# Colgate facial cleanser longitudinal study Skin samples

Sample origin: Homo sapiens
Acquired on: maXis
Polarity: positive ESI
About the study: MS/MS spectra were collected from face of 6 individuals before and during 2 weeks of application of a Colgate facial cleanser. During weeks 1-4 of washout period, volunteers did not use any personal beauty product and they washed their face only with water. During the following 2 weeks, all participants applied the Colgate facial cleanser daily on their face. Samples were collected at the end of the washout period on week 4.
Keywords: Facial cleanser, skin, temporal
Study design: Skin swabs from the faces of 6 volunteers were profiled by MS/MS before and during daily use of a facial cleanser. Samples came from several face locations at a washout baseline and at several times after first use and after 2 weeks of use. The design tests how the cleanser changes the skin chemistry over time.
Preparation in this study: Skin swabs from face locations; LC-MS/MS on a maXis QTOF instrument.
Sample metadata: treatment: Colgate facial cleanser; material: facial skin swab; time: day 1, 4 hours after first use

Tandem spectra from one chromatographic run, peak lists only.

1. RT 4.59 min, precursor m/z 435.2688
435.270 : 100%
433.252 : 16%
417.263 : 6%
415.248 : 6%
399.231 : 8%
383.292 : 4%
375.210 : 5%
335.173 : 5%
319.188 : 23%
307.161 : 6%
297.189 : 4%
249.098 : 5%
235.130 : 5%
229.134 : 9%
227.135 : 5%
205.129 : 4%
185.120 : 6%
177.120 : 6%
171.120 : 5%
160.093 : 5%
107.087 : 5%
103.052 : 6%

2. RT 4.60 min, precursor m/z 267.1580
265.145 : 46%
264.987 : 36%
249.141 : 39%
248.226 : 60%
239.157 : 43%
232.135 : 60%
222.126 : 100%
222.104 : 49%
209.190 : 44%
185.128 : 36%
173.142 : 60%
167.070 : 52%
163.121 : 80%
149.092 : 63%
131.100 : 56%
99.042 : 60%

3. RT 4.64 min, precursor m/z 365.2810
365.283 : 100%
321.297 : 1%
308.280 : 4%
307.280 : 17%
291.246 : 1%
263.236 : 1%
263.201 : 1%
262.215 : 11%
241.218 : 1%
240.233 : 12%
225.183 : 1%
195.120 : 1%
189.162 : 1%
184.189 : 1%
165.125 : 1%
141.097 : 1%
126.055 : 6%
111.119 : 1%

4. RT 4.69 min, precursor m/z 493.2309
491.266 : 95%
479.224 : 47%
433.225 : 47%
425.275 : 57%
335.173 : 56%
333.166 : 52%
333.128 : 48%
324.132 : 47%
319.195 : 85%
303.194 : 66%
276.192 : 47%
249.188 : 49%
249.117 : 100%
245.140 : 49%
223.095 : 56%
184.063 : 48%
182.079 : 57%
143.106 : 47%
127.075 : 69%
125.092 : 100%
124.083 : 52%
105.063 : 65%

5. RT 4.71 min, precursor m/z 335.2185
335.214 : 100%
333.154 : 6%
317.204 : 3%
300.145 : 4%
299.162 : 3%
291.155 : 2%
277.199 : 3%
275.201 : 2%
273.219 : 3%
269.125 : 4%
257.162 : 3%
247.152 : 2%
247.090 : 3%
224.123 : 2%
221.190 : 4%
213.160 : 3%
201.131 : 2%
161.078 : 2%
159.112 : 2%
147.102 : 3%
137.129 : 4%
127.079 : 4%

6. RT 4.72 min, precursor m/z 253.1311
237.216 : 16%
221.064 : 28%
201.073 : 47%
195.096 : 72%
193.145 : 77%
191.061 : 52%
175.109 : 49%
164.137 : 60%
157.098 : 79%
95.083 : 100%

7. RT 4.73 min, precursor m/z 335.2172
335.214 : 100%
333.315 : 6%
333.285 : 5%
333.213 : 9%
333.157 : 6%
317.194 : 5%
316.240 : 5%
316.083 : 5%
313.040 : 8%
291.232 : 5%
222.081 : 4%
196.135 : 5%
190.098 : 8%
183.979 : 5%
183.110 : 6%
180.932 : 5%
177.129 : 5%
171.066 : 5%
167.073 : 12%
161.102 : 9%
149.066 : 5%
136.132 : 6%

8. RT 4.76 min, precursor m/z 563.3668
563.364 : 100%
561.386 : 15%
561.330 : 13%
561.280 : 12%
561.160 : 7%
517.333 : 7%
503.277 : 7%
449.231 : 8%
381.458 : 7%
372.147 : 12%
371.135 : 10%
365.190 : 7%
331.175 : 8%
303.153 : 7%
299.095 : 8%
272.155 : 8%
249.146 : 8%
241.200 : 10%
237.144 : 7%
227.129 : 9%
187.111 : 9%
184.076 : 9%

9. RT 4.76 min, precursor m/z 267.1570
267.159 : 100%
249.149 : 16%
233.158 : 11%
231.144 : 10%
225.224 : 5%
209.109 : 32%
205.127 : 15%
203.150 : 22%
199.146 : 15%
192.110 : 13%
191.117 : 12%
189.095 : 19%
185.107 : 9%
155.047 : 14%
150.067 : 17%
121.102 : 11%
109.066 : 25%
109.026 : 17%
99.077 : 26%
99.042 : 21%
98.983 : 9%

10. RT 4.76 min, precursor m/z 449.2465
447.285 : 51%
447.236 : 100%
431.251 : 43%
430.259 : 42%
429.251 : 44%
415.238 : 43%
351.209 : 45%
333.170 : 41%
277.228 : 71%
255.127 : 47%
245.136 : 56%
241.142 : 54%
240.140 : 58%
224.050 : 41%
215.124 : 56%
175.071 : 42%
174.076 : 54%
163.074 : 45%
141.053 : 43%
125.093 : 43%
123.040 : 47%
111.039 : 51%

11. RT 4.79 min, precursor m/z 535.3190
535.320 : 85%
533.339 : 50%
533.316 : 48%
519.332 : 31%
517.340 : 35%
516.311 : 38%
478.292 : 28%
419.235 : 43%
313.155 : 34%
281.143 : 27%
277.178 : 44%
227.161 : 28%
219.142 : 35%
184.073 : 100%
171.142 : 33%
171.107 : 34%
161.134 : 31%
160.087 : 30%
143.108 : 29%
125.100 : 29%
107.087 : 27%
89.063 : 28%

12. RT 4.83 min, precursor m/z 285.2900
285.294 : 100%
245.270 : 3%
241.231 : 7%
241.194 : 3%
240.237 : 65%
209.126 : 3%
165.178 : 3%
165.028 : 3%

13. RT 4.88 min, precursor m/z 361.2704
344.275 : 7%
336.231 : 6%
333.125 : 8%
327.219 : 9%
326.225 : 9%
326.199 : 9%
307.195 : 10%
291.194 : 5%
289.045 : 11%
263.182 : 7%
259.170 : 12%
245.187 : 5%
226.216 : 100%
223.165 : 8%
201.157 : 7%
196.139 : 9%
177.055 : 10%
167.067 : 6%
163.075 : 22%
143.083 : 12%
123.116 : 8%
118.089 : 11%

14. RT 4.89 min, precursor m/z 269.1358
269.135 : 100%
267.152 : 5%
251.110 : 7%
235.206 : 5%
233.153 : 4%
231.048 : 4%
230.222 : 6%
229.214 : 37%
229.049 : 8%
217.159 : 7%
213.976 : 5%
212.922 : 4%
211.200 : 5%
153.093 : 10%
111.079 : 11%
109.026 : 8%
99.042 : 5%

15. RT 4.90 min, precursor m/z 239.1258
221.155 : 43%
211.193 : 13%
195.068 : 16%
179.119 : 21%
168.079 : 20%
166.128 : 17%
164.079 : 26%
163.076 : 100%
95.082 : 19%
85.062 : 12%

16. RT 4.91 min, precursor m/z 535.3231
535.321 : 100%
533.394 : 34%
533.307 : 65%
533.164 : 10%
517.271 : 9%
515.285 : 10%
501.296 : 10%
435.277 : 11%
391.246 : 9%
369.201 : 9%
335.201 : 13%
259.092 : 10%
227.133 : 9%
204.178 : 12%
191.148 : 13%
161.057 : 9%
151.107 : 11%
139.040 : 10%
135.084 : 11%
132.106 : 9%
127.081 : 11%
104.105 : 10%

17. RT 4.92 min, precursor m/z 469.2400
469.242 : 100%
467.261 : 15%
449.284 : 9%
435.322 : 9%
369.217 : 8%
310.988 : 10%
299.194 : 8%
291.196 : 8%
281.137 : 22%
267.122 : 21%
245.128 : 8%
225.106 : 13%
225.086 : 9%
207.091 : 10%
202.156 : 12%
199.100 : 10%
184.072 : 10%
180.133 : 10%
167.106 : 10%
167.073 : 10%
108.055 : 8%
91.054 : 8%

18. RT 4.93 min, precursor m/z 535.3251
535.327 : 100%
533.294 : 51%
516.285 : 21%
515.294 : 21%
477.267 : 21%
449.299 : 21%
393.209 : 22%
391.225 : 27%
339.184 : 19%
309.216 : 31%
277.175 : 21%
267.158 : 21%
265.069 : 20%
263.164 : 27%
227.126 : 21%
191.099 : 31%
184.072 : 33%
183.112 : 22%
175.069 : 25%
173.139 : 27%
167.138 : 22%
99.044 : 26%

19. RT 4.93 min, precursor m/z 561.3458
561.341 : 100%
559.339 : 25%
559.278 : 34%
523.322 : 18%
518.356 : 18%
487.277 : 14%
450.228 : 16%
383.287 : 19%
361.227 : 15%
358.221 : 17%
351.038 : 21%
316.281 : 20%
305.174 : 18%
293.171 : 18%
251.122 : 16%
247.182 : 18%
245.119 : 17%
227.128 : 16%
181.120 : 25%
179.070 : 16%
143.107 : 27%
107.085 : 15%

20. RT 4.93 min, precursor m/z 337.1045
337.107 : 100%
335.217 : 36%
317.296 : 16%
303.251 : 10%
297.118 : 13%
287.170 : 13%
278.163 : 25%
240.241 : 11%
217.150 : 10%
203.141 : 11%
197.155 : 11%
195.207 : 9%
195.131 : 10%
185.041 : 13%
179.111 : 7%
172.135 : 8%
171.140 : 12%
141.085 : 10%
139.074 : 11%
137.094 : 13%
102.059 : 12%
97.098 : 13%

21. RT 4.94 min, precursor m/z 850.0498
850.050 : 30%
809.004 : 15%
808.001 : 100%
675.992 : 12%
655.980 : 7%
543.953 : 4%
431.941 : 4%
359.956 : 8%
316.283 : 7%

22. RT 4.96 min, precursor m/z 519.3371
517.301 : 100%
517.253 : 57%
501.325 : 48%
485.339 : 51%
483.307 : 60%
467.313 : 46%
409.287 : 45%
377.233 : 44%
375.240 : 64%
356.228 : 42%
318.165 : 43%
307.189 : 41%
227.129 : 63%
224.082 : 42%
217.144 : 64%
205.081 : 47%
195.098 : 62%
193.164 : 48%
185.134 : 45%
147.121 : 48%
123.081 : 54%
97.028 : 51%

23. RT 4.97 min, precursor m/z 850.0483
850.046 : 35%
809.010 : 17%
808.004 : 100%
675.987 : 11%
655.984 : 4%
563.980 : 5%
543.966 : 5%
348.969 : 4%
299.930 : 4%
236.955 : 4%

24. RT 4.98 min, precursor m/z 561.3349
561.334 : 66%
559.330 : 60%
559.225 : 21%
543.303 : 51%
542.312 : 21%
525.331 : 35%
523.328 : 22%
401.210 : 34%
387.235 : 28%
385.207 : 19%
373.225 : 24%
339.270 : 19%
261.107 : 22%
249.151 : 19%
227.131 : 27%
219.133 : 20%
213.115 : 31%
185.122 : 19%
176.146 : 20%
171.136 : 100%
171.097 : 23%
153.945 : 18%

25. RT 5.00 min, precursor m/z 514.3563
514.361 : 57%
512.329 : 7%
498.323 : 7%
497.325 : 20%
496.289 : 8%
477.288 : 10%
454.307 : 6%
402.253 : 6%
342.107 : 7%
341.688 : 7%
301.178 : 7%
223.088 : 9%
211.198 : 6%
209.129 : 9%
201.103 : 6%
177.111 : 6%
176.063 : 6%
173.145 : 10%
172.141 : 20%
171.137 : 100%
125.096 : 7%
121.088 : 6%

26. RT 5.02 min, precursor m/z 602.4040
602.409 : 71%
600.329 : 6%
587.368 : 6%
585.388 : 9%
585.308 : 4%
541.350 : 6%
483.242 : 5%
396.236 : 5%
367.204 : 5%
333.206 : 7%
265.158 : 9%
260.168 : 5%
254.247 : 6%
242.037 : 5%
221.112 : 7%
211.127 : 4%
209.122 : 5%
177.109 : 11%
173.140 : 7%
171.136 : 100%
165.096 : 5%
133.083 : 11%

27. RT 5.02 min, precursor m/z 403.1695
403.168 : 100%
401.255 : 8%
396.273 : 7%
388.236 : 6%
362.148 : 6%
354.205 : 7%
270.243 : 9%
261.031 : 6%
249.104 : 6%
247.094 : 6%
229.137 : 8%
206.125 : 7%
204.112 : 7%
195.101 : 6%
184.072 : 6%
183.096 : 6%
163.108 : 7%
132.102 : 6%
129.047 : 6%
117.055 : 9%
110.067 : 6%
109.104 : 9%

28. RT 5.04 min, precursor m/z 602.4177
600.317 : 5%
599.435 : 7%
599.347 : 7%
587.393 : 6%
585.360 : 16%
565.343 : 6%
293.129 : 7%
259.194 : 5%
253.163 : 6%
251.135 : 6%
234.178 : 6%
207.099 : 6%
183.101 : 7%
179.099 : 6%
177.139 : 6%
177.107 : 10%
172.141 : 13%
171.135 : 100%
150.101 : 7%
133.081 : 6%
125.097 : 7%
117.087 : 13%

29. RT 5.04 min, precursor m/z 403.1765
401.115 : 43%
388.236 : 44%
383.291 : 54%
338.206 : 54%
334.010 : 51%
306.065 : 88%
290.092 : 55%
260.148 : 58%
241.132 : 100%
229.138 : 60%
217.133 : 48%
215.177 : 43%
201.109 : 50%
199.117 : 61%
189.107 : 77%
171.130 : 59%
171.090 : 60%
163.073 : 68%
153.082 : 58%
147.074 : 52%
129.053 : 59%
113.055 : 43%

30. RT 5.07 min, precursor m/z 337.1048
335.218 : 100%
334.278 : 18%
314.064 : 21%
313.207 : 15%
301.205 : 23%
301.073 : 23%
294.242 : 14%
293.216 : 20%
291.185 : 20%
277.194 : 18%
259.181 : 25%
250.189 : 16%
227.036 : 35%
217.142 : 14%
202.124 : 15%
197.112 : 20%
191.142 : 16%
173.050 : 14%
171.139 : 15%
165.098 : 28%
127.112 : 21%
125.098 : 39%

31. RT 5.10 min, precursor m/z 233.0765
233.079 : 100%
190.101 : 20%
188.092 : 17%
154.966 : 4%

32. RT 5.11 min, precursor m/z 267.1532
267.153 : 100%
251.199 : 12%
247.235 : 6%
233.235 : 6%
227.207 : 6%
223.133 : 5%
209.123 : 21%
203.147 : 12%
191.179 : 8%
171.128 : 10%
159.119 : 11%
159.077 : 13%
149.128 : 12%
113.133 : 7%

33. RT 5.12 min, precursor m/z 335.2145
333.202 : 100%
333.171 : 34%
333.147 : 34%
316.223 : 33%
315.219 : 57%
312.118 : 47%
311.178 : 41%
293.215 : 40%
262.237 : 44%
259.199 : 40%
259.148 : 37%
257.150 : 47%
250.264 : 53%
243.178 : 54%
238.222 : 38%
203.146 : 37%
197.134 : 43%
160.039 : 49%
117.074 : 42%
115.039 : 38%
99.079 : 56%
83.087 : 65%

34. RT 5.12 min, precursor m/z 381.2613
379.226 : 47%
379.196 : 100%
363.036 : 37%
361.238 : 36%
345.247 : 45%
321.189 : 36%
310.180 : 45%
301.234 : 41%
291.199 : 45%
264.150 : 38%
213.151 : 35%
201.128 : 46%
193.077 : 38%
186.144 : 72%
185.992 : 36%
183.099 : 53%
139.069 : 51%
135.077 : 43%
123.006 : 36%
112.074 : 52%
107.081 : 38%
99.044 : 40%

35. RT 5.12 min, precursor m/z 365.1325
363.249 : 49%
363.218 : 100%
344.780 : 30%
328.177 : 38%
323.162 : 46%
321.217 : 53%
304.251 : 41%
247.117 : 40%
237.015 : 33%
235.197 : 31%
225.147 : 43%
211.129 : 33%
204.975 : 41%
191.147 : 53%
191.083 : 36%
185.093 : 31%
181.078 : 33%
156.073 : 63%
155.106 : 34%
127.111 : 42%
110.073 : 39%
103.105 : 36%

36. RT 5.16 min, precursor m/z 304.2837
304.287 : 100%
288.237 : 8%
286.276 : 6%
285.210 : 7%
277.190 : 10%
268.265 : 16%
267.228 : 6%
258.149 : 8%
257.276 : 9%
256.280 : 11%
229.081 : 7%
190.124 : 8%
169.116 : 5%
151.108 : 7%
133.101 : 8%
125.098 : 10%
121.096 : 10%
99.118 : 14%
97.102 : 9%
85.102 : 9%

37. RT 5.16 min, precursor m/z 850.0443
850.054 : 37%
847.464 : 4%
809.019 : 20%
808.012 : 100%
695.975 : 8%
693.973 : 5%
675.992 : 19%
584.006 : 8%
573.217 : 4%
564.992 : 4%
463.026 : 5%
431.967 : 4%
429.951 : 5%
411.935 : 6%
396.209 : 4%
359.955 : 4%
317.937 : 4%
299.924 : 5%
245.146 : 4%
236.073 : 4%

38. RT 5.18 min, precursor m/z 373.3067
373.308 : 72%
371.316 : 5%
357.259 : 8%
351.148 : 9%
327.224 : 5%
284.196 : 5%
277.194 : 6%
268.276 : 6%
263.244 : 6%
255.249 : 8%
254.250 : 100%
245.134 : 6%
197.125 : 6%
195.143 : 6%
180.150 : 6%
176.943 : 5%
171.126 : 6%
167.110 : 5%
124.086 : 6%
110.109 : 7%
109.060 : 6%
107.082 : 5%

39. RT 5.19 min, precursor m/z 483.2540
483.261 : 100%
481.267 : 20%
464.289 : 18%
463.365 : 20%
463.284 : 19%
412.315 : 19%
369.206 : 18%
329.233 : 25%
314.188 : 20%
297.197 : 22%
296.186 : 38%
295.188 : 35%
293.181 : 32%
277.178 : 35%
259.169 : 29%
241.166 : 20%
195.101 : 46%
184.083 : 20%
183.104 : 18%
109.103 : 18%
109.064 : 18%
95.088 : 20%

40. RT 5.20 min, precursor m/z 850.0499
850.042 : 45%
808.995 : 16%
807.999 : 100%
675.987 : 17%
543.958 : 7%
439.199 : 5%
438.195 : 8%
437.191 : 48%
415.204 : 7%
319.927 : 7%

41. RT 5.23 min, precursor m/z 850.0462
850.042 : 32%
809.006 : 13%
807.998 : 54%
675.977 : 7%
655.968 : 5%
439.199 : 4%
438.198 : 21%
437.190 : 100%
433.241 : 8%
432.236 : 13%
416.216 : 16%
415.208 : 46%
371.327 : 9%
281.138 : 11%
268.263 : 13%
119.084 : 10%

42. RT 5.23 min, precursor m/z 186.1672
184.177 : 15%
182.158 : 20%
181.189 : 15%
173.223 : 5%
170.153 : 30%
168.144 : 24%
157.141 : 7%
142.117 : 22%
140.107 : 16%
128.105 : 100%
125.097 : 16%
114.093 : 18%
109.098 : 19%

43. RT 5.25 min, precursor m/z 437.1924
437.198 : 100%
435.293 : 10%
435.232 : 6%
419.113 : 4%
377.297 : 4%
361.239 : 5%
335.176 : 5%
303.125 : 6%
283.143 : 4%
277.190 : 4%
269.136 : 5%
265.176 : 4%
257.127 : 4%
251.175 : 5%
239.151 : 7%
193.121 : 8%
185.039 : 5%
184.099 : 4%
131.081 : 4%
119.084 : 5%
109.062 : 5%
93.069 : 4%

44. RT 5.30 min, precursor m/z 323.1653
323.167 : 100%
321.149 : 43%
306.245 : 11%
280.112 : 10%
277.193 : 11%
269.127 : 13%
253.122 : 12%
243.141 : 10%
209.110 : 16%
207.140 : 12%
207.112 : 10%
199.113 : 11%
191.107 : 12%
191.076 : 10%
177.079 : 14%
176.085 : 30%
169.100 : 10%
165.065 : 11%
163.115 : 10%
161.068 : 10%
133.064 : 11%
99.084 : 14%

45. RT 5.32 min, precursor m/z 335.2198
329.204 : 69%
319.273 : 82%
319.243 : 46%
318.244 : 100%
317.313 : 46%
301.202 : 61%
291.183 : 88%
281.194 : 80%
277.155 : 99%
275.186 : 48%
249.145 : 56%
238.109 : 81%
230.118 : 59%
229.187 : 88%
215.173 : 60%
213.171 : 48%
213.109 : 80%
207.099 : 61%
205.167 : 75%
183.100 : 73%
125.095 : 80%
109.066 : 59%

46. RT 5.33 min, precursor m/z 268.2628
268.266 : 100%
250.253 : 14%
249.207 : 5%
249.180 : 5%
249.152 : 10%
239.251 : 5%
238.249 : 14%
231.167 : 7%
231.125 : 5%
229.213 : 5%
212.995 : 8%
205.157 : 5%
205.127 : 5%
184.103 : 6%
168.102 : 6%
167.113 : 8%
165.127 : 8%
164.110 : 5%
125.092 : 7%
100.079 : 6%
99.047 : 10%
98.986 : 10%

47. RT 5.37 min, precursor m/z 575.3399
573.354 : 19%
559.327 : 10%
555.318 : 17%
415.239 : 12%
367.213 : 20%
363.116 : 11%
351.245 : 13%
337.206 : 14%
319.195 : 15%
315.130 : 10%
301.163 : 10%
300.168 : 22%
299.165 : 100%
292.197 : 10%
237.168 : 12%
227.131 : 32%
215.141 : 13%
209.155 : 17%
189.114 : 10%
133.103 : 15%
125.090 : 14%
99.046 : 13%

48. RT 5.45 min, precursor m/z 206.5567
197.015 : 30%
195.036 : 41%
166.097 : 22%
107.038 : 16%
105.033 : 100%
82.957 : 16%

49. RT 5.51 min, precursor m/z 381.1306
379.288 : 52%
379.233 : 89%
379.113 : 57%
362.292 : 68%
362.228 : 75%
355.295 : 52%
345.263 : 93%
317.162 : 58%
312.181 : 53%
307.191 : 60%
299.143 : 80%
283.258 : 96%
283.192 : 71%
279.257 : 59%
269.167 : 67%
239.140 : 64%
221.189 : 56%
196.072 : 100%
191.108 : 69%
190.117 : 76%
165.070 : 84%
139.115 : 67%

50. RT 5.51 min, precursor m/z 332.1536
330.317 : 61%
316.215 : 19%
304.188 : 12%
301.108 : 25%
299.261 : 16%
281.251 : 46%
277.222 : 20%
277.017 : 16%
275.162 : 21%
269.267 : 66%
268.262 : 21%
243.139 : 26%
239.145 : 18%
237.102 : 23%
233.107 : 14%
224.133 : 10%
197.116 : 21%
178.153 : 25%
155.140 : 18%
149.058 : 100%
125.099 : 26%
123.084 : 28%

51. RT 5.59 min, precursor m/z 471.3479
471.352 : 100%
469.333 : 24%
469.275 : 30%
455.326 : 31%
454.354 : 31%
453.321 : 32%
436.324 : 42%
435.322 : 40%
431.188 : 25%
328.249 : 40%
320.210 : 24%
247.182 : 24%
227.151 : 24%
211.156 : 31%
207.142 : 23%
200.194 : 24%
199.142 : 29%
188.105 : 31%
171.116 : 35%
169.088 : 24%
137.139 : 33%
125.098 : 27%

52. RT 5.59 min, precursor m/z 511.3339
511.337 : 100%
509.277 : 18%
493.370 : 13%
491.286 : 13%
431.294 : 15%
417.319 : 14%
372.272 : 28%
371.269 : 16%
359.202 : 13%
354.208 : 14%
349.217 : 14%
332.220 : 14%
285.125 : 15%
277.234 : 16%
253.146 : 14%
243.085 : 17%
228.080 : 14%
209.168 : 14%
187.137 : 14%
183.127 : 16%
143.067 : 15%
141.092 : 14%

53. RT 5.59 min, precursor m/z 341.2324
339.258 : 100%
339.227 : 24%
339.103 : 39%
321.246 : 38%
307.207 : 29%
289.193 : 26%
287.229 : 23%
278.221 : 30%
277.220 : 25%
269.134 : 26%
261.254 : 26%
255.181 : 20%
240.231 : 49%
236.015 : 25%
209.175 : 24%
209.073 : 26%
163.079 : 42%
155.111 : 30%
124.124 : 31%
106.045 : 54%
99.079 : 41%
79.057 : 32%

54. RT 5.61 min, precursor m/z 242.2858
242.287 : 100%
223.204 : 13%
207.105 : 19%
206.202 : 29%
201.202 : 17%
200.198 : 29%
175.029 : 21%
167.136 : 17%
165.094 : 16%
157.125 : 22%
151.152 : 12%
142.104 : 34%
135.118 : 30%
109.103 : 21%
107.087 : 15%
99.081 : 28%

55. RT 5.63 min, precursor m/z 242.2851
242.288 : 100%
224.194 : 7%
223.211 : 8%
223.141 : 9%
207.202 : 15%
200.191 : 12%
198.225 : 13%
192.117 : 9%
171.136 : 9%
155.106 : 9%
147.083 : 12%
139.108 : 12%
123.113 : 6%
121.098 : 14%
115.076 : 10%
97.071 : 10%

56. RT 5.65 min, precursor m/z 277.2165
277.218 : 100%
275.204 : 19%
261.257 : 18%
261.188 : 14%
259.221 : 14%
258.192 : 18%
242.203 : 16%
241.193 : 12%
221.128 : 24%
207.156 : 25%
179.185 : 7%
179.048 : 16%
173.125 : 18%
159.106 : 18%
149.140 : 16%
149.024 : 4%
135.109 : 23%
129.059 : 17%
123.119 : 11%
107.082 : 18%
95.109 : 21%
93.065 : 18%

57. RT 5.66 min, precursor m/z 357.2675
357.264 : 100%
355.127 : 16%
341.221 : 15%
340.272 : 11%
339.266 : 18%
337.122 : 11%
332.207 : 12%
291.230 : 9%
285.232 : 13%
280.276 : 9%
275.182 : 12%
246.232 : 10%
245.227 : 12%
234.232 : 11%
231.146 : 9%
213.192 : 15%
213.115 : 14%
204.134 : 9%
196.130 : 10%
165.128 : 9%
105.068 : 11%
95.082 : 10%

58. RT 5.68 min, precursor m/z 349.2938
349.297 : 100%
336.170 : 5%
335.279 : 6%
329.299 : 6%
305.258 : 5%
287.146 : 7%
277.220 : 9%
259.209 : 7%
241.141 : 5%
217.153 : 6%
199.203 : 6%
195.127 : 60%
177.092 : 9%
176.070 : 7%
174.130 : 6%
173.130 : 7%
167.111 : 6%
159.120 : 6%
150.064 : 6%
133.082 : 5%
89.058 : 24%
85.102 : 7%

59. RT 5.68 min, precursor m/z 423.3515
349.301 : 6%
328.249 : 7%
326.274 : 8%
321.303 : 16%
320.294 : 100%
284.179 : 10%
283.175 : 26%
265.262 : 8%
262.207 : 6%
258.178 : 7%
229.224 : 12%
208.132 : 8%
183.135 : 6%
178.122 : 6%
177.112 : 19%
175.114 : 9%
159.118 : 7%
141.166 : 8%
125.089 : 7%
114.100 : 8%
99.114 : 6%
89.060 : 6%

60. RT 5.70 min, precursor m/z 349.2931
349.289 : 100%
347.220 : 39%
306.231 : 15%
287.262 : 15%
275.130 : 14%
269.189 : 16%
261.245 : 17%
261.175 : 23%
248.145 : 16%
243.230 : 20%
207.074 : 22%
199.206 : 17%
199.169 : 17%
195.123 : 78%
179.073 : 13%
178.120 : 23%
177.106 : 18%
158.090 : 17%
113.135 : 23%
113.097 : 20%
97.065 : 16%
89.060 : 24%

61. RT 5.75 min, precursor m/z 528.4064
528.413 : 100%
512.400 : 18%
511.392 : 63%
479.315 : 16%
468.368 : 14%
448.239 : 22%
447.247 : 33%
447.200 : 18%
389.244 : 14%
387.273 : 19%
379.208 : 17%
371.226 : 24%
301.129 : 17%
272.213 : 14%
249.047 : 15%
241.156 : 16%
240.166 : 14%
227.201 : 14%
192.142 : 15%
177.110 : 18%
133.083 : 40%
99.986 : 19%

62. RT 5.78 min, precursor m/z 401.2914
401.289 : 100%
399.357 : 5%
399.209 : 6%
391.116 : 3%
383.262 : 3%
325.256 : 3%
299.179 : 4%
283.285 : 5%
282.285 : 11%
282.252 : 3%
269.815 : 3%
237.136 : 4%
229.106 : 3%
207.144 : 3%
194.035 : 3%
186.206 : 4%
176.149 : 4%
171.144 : 5%
163.082 : 8%
134.080 : 3%
133.085 : 4%
83.083 : 4%

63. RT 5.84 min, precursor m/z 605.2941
605.295 : 100%
603.382 : 1%
526.403 : 3%
525.402 : 15%
525.340 : 1%
486.351 : 3%
485.345 : 9%
371.224 : 2%
337.107 : 1%
287.257 : 1%
287.153 : 1%
283.181 : 1%
265.099 : 1%
243.239 : 1%
239.087 : 1%
177.112 : 1%
175.096 : 1%
133.088 : 1%
89.059 : 1%
